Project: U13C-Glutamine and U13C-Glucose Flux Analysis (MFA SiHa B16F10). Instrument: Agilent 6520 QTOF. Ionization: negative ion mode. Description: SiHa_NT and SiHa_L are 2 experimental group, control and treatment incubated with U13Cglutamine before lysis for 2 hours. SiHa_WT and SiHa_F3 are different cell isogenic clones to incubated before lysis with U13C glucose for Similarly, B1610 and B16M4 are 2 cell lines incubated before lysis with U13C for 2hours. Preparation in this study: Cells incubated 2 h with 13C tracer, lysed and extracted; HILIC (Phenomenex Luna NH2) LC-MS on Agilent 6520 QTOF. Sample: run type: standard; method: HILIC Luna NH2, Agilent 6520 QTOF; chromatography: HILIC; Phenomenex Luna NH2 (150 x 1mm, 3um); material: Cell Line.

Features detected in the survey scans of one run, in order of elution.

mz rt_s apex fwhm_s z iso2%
288.908 611 1.7e3 149 - -
327.023 611 1.1e3 31 - -
209.067 611 8.9e2 39 - -
274.052 614 1.3e3 20 - -
442.133 615 1.2e3 43 - -
234.921 616 1.4e3 30 - -
178.970 617 9.8e2 31 - -
334.140 617 8.2e2 16 - -
691.973 617 7.7e2 25 - -
310.899 618 1.1e3 53 - -
287.910 618 1.0e3 24 - -
327.019 618 9.2e2 19 - -
442.140 619 7.6e2 11 - -
290.064 620 8.2e2 7 - -
274.056 622 1.3e3 12 - -
345.091 623 1.5e3 28 - -
217.074 623 9.7e2 14 - -
288.067 624 8.4e2 14 - -
304.061 626 1.3e3 26 - -
157.123 629 1.7e3 132 - -
318.149 629 9.8e2 9 - -
272.102 629 7.4e2 29 - -
233.923 630 1.6e3 71 - -
331.095 630 7.6e2 21 - -
234.923 631 1.2e3 38 - -
235.179 631 1.1e3 20 - -
289.062 632 1.5e3 23 - -
364.888 633 1.0e3 44 - -
156.947 635 1.3e3 23 - -
465.159 636 1.1e3 11 - -
263.005 637 9.1e2 22 - -
599.234 637 8.1e2 67 1 -
334.142 638 9.3e2 19 - -
353.140 638 8.7e2 67 - -
292.890 639 1.7e3 61 - -
115.076 639 7.9e2 40 - -
326.031 640 1.2e3 12 - -
327.024 640 1.1e3 16 - -
361.188 640 9.0e2 7 - -
347.100 640 8.6e2 11 - -
245.044 640 7.8e2 16 - -
318.150 641 1.0e3 5 - -
258.923 641 8.5e2 7 - -
275.102 643 1.1e3 7 - -
442.136 643 1.0e3 11 - -
465.161 644 9.8e2 9 - -
327.019 645 9.8e2 4 - -
274.053 646 1.3e3 23 - -
174.058 646 1.2e3 147 - -
208.068 646 1.2e3 13 - -
392.293 646 9.7e2 16 - -
352.855 646 7.8e2 30 - -
156.948 647 1.4e3 20 - -
1030.012 647 9.7e2 82 - -
359.114 647 7.7e2 20 - -
211.079 648 9.7e2 11 - -
291.100 648 9.5e2 53 - -
258.919 649 1.2e3 22 - -
261.126 649 8.2e2 41 - -
447.267 649 7.6e2 7 - -
235.182 650 1.1e3 32 - -
389.304 650 1.1e3 7 - -
287.908 650 7.6e2 29 - -
266.998 651 1.1e3 25 - -
254.958 652 9.3e2 11 - -
196.991 652 7.3e2 23 - -
101.025 653 1.2e3 12 - -
345.091 654 1.8e3 57 - -
125.042 655 1.8e3 93 - -
178.968 655 1.2e3 31 - -
327.024 655 9.5e2 6 - -
691.969 656 8.2e2 10 - -
274.052 657 1.4e3 8 - -
217.078 657 8.2e2 13 - -
209.068 658 8.1e2 56 - -
186.970 659 8.1e2 9 - -
406.159 661 1.4e3 58 - -
234.923 661 1.2e3 24 - -
287.913 661 8.5e2 10 - -
233.924 662 1.5e3 38 - -
227.200 662 1.4e3 38 - -
235.179 662 1.2e3 12 - -
285.046 662 1.0e3 31 - -
176.929 662 7.4e2 30 - -
289.064 664 1.1e3 11 - -
473.286 664 9.5e2 34 - -
253.022 665 1.2e3 15 - -
433.289 665 9.3e2 40 - -
310.902 666 1.1e3 54 - -
258.923 666 8.2e2 7 - -
290.063 667 9.2e2 21 - -
432.260 668 9.6e2 48 - -
274.053 670 1.6e3 46 - -
115.076 670 9.1e2 10 - -
211.074 673 9.5e2 25 - -
245.045 673 9.1e2 28 - -
958.972 673 7.8e2 30 - -
261.055 673 7.6e2 15 - -
258.920 674 9.8e2 19 - -
336.899 674 7.9e2 40 - -
